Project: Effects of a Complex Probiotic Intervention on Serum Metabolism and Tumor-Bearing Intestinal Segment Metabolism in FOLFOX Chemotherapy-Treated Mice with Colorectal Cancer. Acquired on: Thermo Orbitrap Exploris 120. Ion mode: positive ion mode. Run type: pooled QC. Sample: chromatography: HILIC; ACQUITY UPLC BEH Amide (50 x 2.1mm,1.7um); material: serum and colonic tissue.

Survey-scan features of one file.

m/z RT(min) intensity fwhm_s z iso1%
177.087 0.75 2.0e6 4 - -
217.118 0.75 1.8e6 4 - -
251.077 0.75 1.6e6 5 - -
212.118 0.75 7.7e5 5 - -
554.175 0.75 6.0e5 11 1 57
150.055 0.75 5.7e5 14 - -
187.107 0.75 5.3e5 6 - -
175.086 0.75 3.9e5 25 - -
497.279 0.75 3.3e5 11 - -
120.065 0.75 2.8e5 15 - -
189.087 0.75 2.7e5 5 - -
129.102 0.75 2.6e5 29 - -
421.258 0.75 2.4e5 11 - -
331.197 0.75 2.3e5 8 - -
108.055 0.77 2.8e6 25 - -
186.221 0.77 2.7e6 19 1 13
274.274 0.77 2.0e6 20 1 19
400.306 0.77 1.1e6 7 1 22
166.050 0.77 1.1e6 7 - -
169.076 0.77 7.1e5 23 - -
189.066 0.77 6.9e5 25 - -
500.304 0.77 6.5e5 10 1 33
159.076 0.77 6.1e5 4 - -
517.330 0.77 5.8e5 9 - -
776.232 0.77 5.0e5 11 1 78
401.262 0.77 5.0e5 9 2 35
99.092 0.77 4.3e5 23 - -
813.682 0.77 4.2e5 11 - -
430.404 0.77 3.8e5 5 - -
426.148 0.77 3.1e5 11 - -
291.080 0.77 3.0e5 3 - -
452.221 0.77 2.6e5 9 - -
171.055 0.77 2.4e5 13 - -
316.321 0.77 2.4e5 5 - -
289.033 0.77 2.3e5 4 - -
320.295 0.78 3.3e6 6 1 25
242.284 0.78 1.7e6 7 - -
173.071 0.78 1.5e6 25 1 12
281.095 0.78 1.2e6 11 - -
398.290 0.78 5.9e5 7 - -
774.560 0.78 5.0e5 12 1 66
468.280 0.78 4.3e5 14 - -
248.114 0.78 3.6e5 5 - -
443.272 0.78 3.1e5 9 - -
660.512 0.78 3.1e5 9 - -
545.272 0.78 2.9e5 7 - -
546.356 0.78 2.4e5 13 - -
314.158 0.78 2.3e5 12 - -
842.630 0.78 2.3e5 10 - -
232.129 0.79 1.4e6 5 - -
346.331 0.79 6.4e5 4 - -
215.102 0.79 5.0e5 6 - -
714.470 0.79 3.0e5 13 1 57
200.237 0.80 1.8e6 8 1 13
214.118 0.80 8.0e5 5 - -
282.119 0.80 6.4e5 5 - -
811.667 0.80 4.4e5 11 1 52
129.066 0.80 3.5e5 27 - -
344.212 0.81 1.8e6 6 1 27
286.310 0.81 7.0e5 9 - -
732.587 0.81 3.1e5 4 - -
243.287 0.81 2.4e5 7 - -
416.301 0.82 9.5e5 19 1 28
440.301 0.82 8.3e5 7 1 26
423.274 0.82 3.8e5 10 2 48
776.577 0.82 3.2e5 8 - -
513.319 0.82 2.7e5 12 - -
417.225 0.82 2.6e5 7 - -
548.335 0.82 2.1e5 22 - -
433.199 0.82 2.1e5 9 - -
199.080 0.83 1.1e6 5 - -
145.072 0.83 7.6e5 5 - -
248.124 0.83 5.2e5 7 - -
704.485 0.83 4.7e5 13 - -
191.081 0.83 4.2e5 23 - -
444.332 0.83 4.0e5 7 - -
215.054 0.83 3.9e5 5 - -
125.071 0.83 3.9e5 31 - -
97.040 0.83 3.1e5 27 - -
412.269 0.83 2.8e5 9 - -
414.285 0.83 2.5e5 9 - -
175.082 0.84 1.5e6 5 - -
149.071 0.84 6.9e5 22 - -
388.269 0.84 4.1e5 19 - -
73.040 0.84 2.5e5 5 - -
340.107 0.84 2.2e5 21 - -
197.064 0.85 9.0e5 5 - -
702.471 0.85 4.5e5 15 1 50
103.050 0.85 3.4e5 5 - -
213.038 0.85 2.7e5 3 - -
100.076 0.85 2.6e5 29 - -
485.287 0.86 2.5e6 14 - -
235.119 0.86 1.1e6 6 1 11
180.087 0.86 8.6e5 6 - -
302.305 0.86 5.3e5 6 - -
169.060 0.86 3.6e5 12 - -
303.166 0.86 3.3e5 4 - -
218.092 0.86 2.7e5 20 - -
317.182 0.86 2.4e5 8 - -
260.160 0.88 9.0e5 4 - -
326.089 0.88 8.1e5 5 - -
313.274 0.88 3.9e5 15 - -
331.197 0.88 3.6e5 4 - -
104.070 0.88 2.7e5 17 - -
279.232 0.88 2.5e5 3 - -
128.082 0.88 2.4e5 21 - -
297.242 0.88 2.2e5 5 - -
290.135 0.89 4.6e5 5 - -
319.227 0.89 3.3e5 5 - -
356.104 0.89 3.0e5 5 - -
445.288 0.89 2.9e5 11 - -
300.290 0.89 2.7e5 9 - -
301.216 0.89 2.1e5 3 - -
262.140 0.90 1.4e6 4 1 11
678.471 0.90 1.4e6 17 - -
125.038 0.90 1.1e6 3 - -
313.154 0.90 8.3e5 14 - -
357.279 0.90 7.7e5 3 - -
566.332 0.90 7.4e5 3 1 37
823.549 0.90 7.3e5 3 - -
486.291 0.90 6.7e5 14 1 27
393.225 0.90 6.2e5 16 - -
371.229 0.90 6.0e5 14 - -
523.243 0.90 5.8e5 12 1 29
240.095 0.90 5.6e5 5 - -
377.230 0.90 4.4e5 12 - -
409.199 0.90 4.3e5 16 1 24
690.470 0.90 4.2e5 15 1 51
410.327 0.90 4.1e5 3 - -
256.069 0.90 3.6e5 7 - -
530.346 0.90 3.5e5 13 - -
516.233 0.90 3.5e5 4 - -
361.208 0.90 3.0e5 12 - -
95.060 0.90 2.8e5 9 - -
172.206 0.90 2.7e5 13 - -
698.438 0.90 2.6e5 15 - -
340.130 0.90 2.3e5 4 - -
705.489 0.90 2.3e5 10 - -
594.413 0.90 2.3e5 14 - -
201.087 0.91 2.7e6 4 1 9
288.155 0.91 1.9e6 5 1 13
335.222 0.91 1.6e6 7 1 23
467.277 0.91 1.4e6 14 - -
165.051 0.91 1.2e6 21 - -
317.211 0.91 1.1e6 6 1 24
676.455 0.91 1.0e6 15 1 39
122.081 0.91 5.2e5 21 - -
449.266 0.91 4.1e5 13 1 30
273.090 0.91 3.9e5 5 - -
700.454 0.91 3.0e5 17 1 43
316.284 0.91 2.8e5 6 - -
518.324 0.91 2.3e5 17 - -
507.269 0.92 7.3e5 13 - -
562.350 0.92 4.2e5 19 1 32
278.135 0.92 2.4e5 5 - -
86.096 0.92 2.4e5 29 - -
375.213 0.92 2.3e5 6 - -
391.188 0.92 2.2e5 5 - -
120.055 0.93 6.4e5 18 - -
104.992 0.93 2.9e5 25 - -
326.111 0.93 2.5e5 7 - -
310.137 0.93 2.3e5 5 - -
446.399 0.93 2.2e5 4 - -
407.240 0.94 2.0e6 6 1 21
423.214 0.94 1.3e6 6 1 24
248.124 0.95 5.5e5 4 - -
151.061 0.96 1.6e6 7 1 6
188.201 0.96 5.4e5 5 - -
492.345 0.96 4.1e5 13 1 30
321.059 0.96 3.9e5 6 - -
355.248 0.96 3.1e5 11 - -
305.085 0.96 2.8e5 6 - -
244.129 0.98 1.7e6 5 - -
272.160 0.98 1.6e6 9 - -
170.092 0.98 1.1e6 11 - -
70.029 0.98 9.4e5 29 - -
140.002 0.98 8.1e5 19 - -
283.103 0.98 7.5e5 7 - -
74.060 0.98 7.3e5 21 - -
119.081 0.98 6.3e5 4 - -
674.440 0.98 4.7e5 15 - -
200.997 0.98 3.7e5 25 - -
334.155 0.98 3.0e5 3 - -
150.112 0.99 1.7e6 5 - -
199.001 0.99 9.5e5 28 - -
199.999 0.99 7.0e5 19 - -
679.474 0.99 5.7e5 16 - -
87.055 0.99 4.6e5 29 - -
158.165 0.99 4.0e5 19 - -
88.050 0.99 3.1e5 25 - -
183.061 0.99 2.7e5 21 - -
107.967 0.99 2.3e5 13 - -
126.102 1.00 3.2e5 25 - -
158.972 1.00 2.4e5 15 - -
181.028 1.01 8.3e5 24 - -
254.111 1.01 7.9e5 4 - -
140.118 1.01 5.2e5 27 - -
72.081 1.01 2.9e5 24 - -
232.129 1.02 3.3e6 4 1 10
136.062 1.02 1.7e6 3 - -
270.085 1.02 8.5e5 4 - -
305.153 1.02 4.0e5 10 - -
113.046 1.02 2.8e5 23 - -
672.422 1.02 2.4e5 9 1 35
222.020 1.02 2.3e5 4 - -
184.064 1.03 1.3e6 5 - -
375.130 1.03 3.9e5 6 - -
662.439 1.03 3.7e5 12 1 50
350.211 1.03 3.7e5 8 - -
664.455 1.03 3.6e5 11 1 39
139.050 1.03 2.6e5 4 - -
650.439 1.04 2.6e6 11 1 38
262.140 1.04 1.3e6 5 - -
466.329 1.04 6.1e5 8 1 26
177.066 1.04 3.9e5 25 - -
307.075 1.04 3.7e5 5 - -
245.113 1.04 2.9e5 5 - -
323.109 1.04 2.8e5 5 - -
636.460 1.04 2.6e5 13 1 36
468.406 1.04 2.4e5 11 1 38
114.091 1.04 2.4e5 21 - -
239.102 1.04 2.4e5 5 - -
331.205 1.05 1.2e6 5 1 20
96.922 1.05 2.9e5 5 - -
326.215 1.05 2.5e5 8 - -
112.896 1.05 2.3e5 5 - -
156.984 1.06 2.2e5 5 - -
79.230 1.08 4.2e5 2 - -
204.097 1.08 3.8e5 4 - -
730.002 1.08 3.2e5 9 - -
235.107 1.08 2.2e5 7 - -
733.996 1.09 7.9e5 10 - -
731.999 1.09 6.4e5 10 - -
741.099 1.09 6.4e5 9 - -
739.101 1.09 5.9e5 9 - -
735.993 1.09 5.6e5 10 - -
79.008 1.09 5.2e5 2 - -
743.096 1.09 4.9e5 9 - -
79.452 1.09 4.7e5 3 - -
718.021 1.09 3.9e5 10 - -
737.990 1.09 3.9e5 7 - -
410.326 1.09 3.6e5 7 1 31
737.104 1.09 3.4e5 7 - -
267.058 1.09 3.1e5 4 - -
745.093 1.09 2.9e5 9 - -
716.024 1.09 2.9e5 11 - -
357.279 1.09 2.6e5 7 - -
236.113 1.10 1.6e6 7 1 10
186.076 1.10 4.8e5 8 - -
245.077 1.11 1.9e6 5 1 9
204.086 1.11 1.4e6 7 1 8
222.097 1.11 3.8e5 9 - -
395.047 1.11 3.0e5 6 - -
315.106 1.11 2.7e5 5 - -
674.095 1.11 2.3e5 5 - -
340.047 1.12 3.4e6 10 - -
285.047 1.12 2.7e6 7 - -
707.076 1.12 2.4e6 8 1 6
336.053 1.12 2.1e6 9 - -
113.034 1.12 2.0e6 5 1 5
287.044 1.12 1.8e6 6 - -
283.050 1.12 1.7e6 7 - -
342.044 1.12 1.3e6 12 - -
721.055 1.12 1.2e6 12 - -
446.053 1.12 1.1e6 9 - -
79.230 1.12 1.0e6 7 - -
444.056 1.12 9.9e5 9 - -
499.057 1.12 9.7e5 6 - -
79.008 1.12 8.6e5 7 - -
86.060 1.12 8.6e5 33 - -
79.452 1.12 8.0e5 7 - -
501.054 1.12 7.7e5 6 - -
497.060 1.12 7.5e5 6 - -
660.063 1.12 6.9e5 5 - -
448.050 1.12 6.8e5 9 - -
391.053 1.12 6.6e5 5 - -
658.066 1.12 6.6e5 5 - -
289.041 1.12 5.4e5 7 - -
262.103 1.12 4.6e5 5 - -
78.786 1.12 4.3e5 7 - -
79.674 1.12 4.3e5 8 - -
656.069 1.12 3.7e5 6 - -
442.059 1.12 3.3e5 10 - -
503.051 1.12 3.1e5 7 - -
603.066 1.12 3.0e5 5 1 60
286.103 1.12 2.9e5 6 - -
556.054 1.12 2.8e5 5 1 28
232.044 1.12 2.8e5 7 - -
450.048 1.12 2.5e5 9 - -
664.057 1.12 2.5e5 5 - -
154.061 1.12 2.2e5 5 - -
234.108 1.12 2.2e5 4 - -
553.058 1.13 8.1e5 5 - -
554.057 1.13 6.8e5 5 - -
393.050 1.13 6.1e5 6 - -
872.076 1.13 5.5e5 7 - -
605.063 1.13 5.3e5 5 1 53
551.061 1.13 5.2e5 5 - -
662.060 1.13 4.9e5 5 - -
871.077 1.13 3.5e5 6 - -
550.063 1.13 3.3e5 6 - -
723.052 1.13 3.2e5 8 - -
609.057 1.13 3.1e5 5 - -
389.056 1.13 2.6e5 6 - -
495.063 1.13 2.2e5 6 - -
230.046 1.13 2.2e5 7 - -
84.081 1.14 1.0e6 11 - -
210.134 1.19 8.7e5 9 - -
257.113 1.19 3.3e5 7 - -
1190.095 1.20 5.6e5 10 - -
551.320 1.20 3.7e5 5 - -
244.079 1.20 3.1e5 11 - -
510.451 1.20 3.1e5 7 1 36
596.335 1.20 2.8e5 7 - -
566.382 1.20 2.6e5 15 - -
260.053 1.20 2.5e5 11 - -
496.420 1.20 2.4e5 39 - -
529.338 1.21 2.1e6 5 1 34
119.035 1.21 1.8e6 7 1 9
572.334 1.21 1.3e6 13 1 34
311.040 1.21 8.4e5 7 - -
636.423 1.21 6.0e5 8 1 36
181.009 1.21 5.6e5 6 - -
115.063 1.21 5.1e5 6 - -
196.984 1.21 4.7e5 5 - -
110.035 1.21 4.2e5 9 - -
200.078 1.21 4.0e5 5 - -
648.423 1.21 3.7e5 9 1 49
652.338 1.21 3.5e5 5 - -
168.051 1.21 3.5e5 4 - -
227.125 1.21 3.4e5 5 - -
526.431 1.21 2.9e5 69 - -
540.446 1.21 2.9e5 54 - -
781.555 1.21 2.6e5 7 - -
212.958 1.21 2.4e5 5 - -
175.999 1.21 2.4e5 5 - -
361.992 1.21 2.3e5 6 - -
570.457 1.21 2.3e5 68 1 47
1192.092 1.22 8.2e5 10 - -
466.389 1.22 3.3e5 24 - -
584.473 1.22 2.9e5 9 - -
409.123 1.22 2.3e5 3 - -
833.587 1.22 2.3e5 4 - -
251.101 1.22 2.3e5 5 - -
1194.089 1.23 9.8e5 10 1 23
154.073 1.23 5.2e5 7 - -
178.072 1.23 3.5e5 7 - -
227.970 1.23 3.5e5 8 - -
634.408 1.23 3.1e5 13 - -
567.143 1.23 2.6e5 5 - -
770.605 1.23 2.4e5 7 - -
404.142 1.24 2.7e6 5 1 19
137.054 1.24 1.9e6 9 - -
160.061 1.24 3.6e5 6 - -
248.124 1.25 8.7e5 5 - -
508.436 1.25 2.7e5 8 1 37
211.996 1.25 2.3e5 6 - -
180.032 1.31 1.9e6 3 - -
179.040 1.32 3.5e6 3 - -
181.037 1.32 1.2e6 3 - -
344.041 1.32 4.8e5 2 - -
720.057 1.32 3.3e5 2 - -
337.237 1.32 2.4e5 5 - -
331.205 1.33 1.2e6 3 1 24
257.062 1.33 6.9e5 2 - -
735.993 1.33 6.6e5 3 - -
741.098 1.33 5.9e5 3 - -
739.101 1.33 5.9e5 3 - -
731.999 1.33 5.8e5 3 - -
737.990 1.33 4.4e5 3 - -
718.022 1.33 4.0e5 3 - -
720.019 1.33 3.2e5 3 - -
394.147 1.33 3.2e5 3 - -
143.082 1.33 2.9e5 5 - -
220.096 1.33 2.8e5 4 - -
730.001 1.33 2.8e5 3 - -
745.092 1.33 2.3e5 3 - -
737.103 1.33 2.2e5 2 - -
482.421 1.34 1.6e6 12 1 28
162.066 1.34 9.3e5 24 - -
558.319 1.34 8.9e5 6 1 31
240.232 1.34 8.4e5 6 1 19
297.126 1.34 7.7e5 4 - -
504.404 1.34 7.5e5 13 1 30
258.108 1.34 5.8e5 7 - -
548.334 1.34 5.6e5 9 1 27
241.129 1.34 5.5e5 7 - -
302.088 1.34 5.1e5 23 - -
550.350 1.34 4.8e5 13 1 38
556.303 1.34 4.8e5 7 1 32
196.983 1.34 4.6e5 9 - -
576.270 1.34 4.6e5 6 - -
286.080 1.34 4.6e5 5 - -
240.095 1.34 3.8e5 3 - -
218.113 1.34 3.7e5 5 - -
415.208 1.34 3.6e5 4 - -
592.244 1.34 3.6e5 7 - -
820.525 1.34 3.5e5 17 - -
256.069 1.34 3.1e5 3 - -
156.984 1.34 2.5e5 20 - -
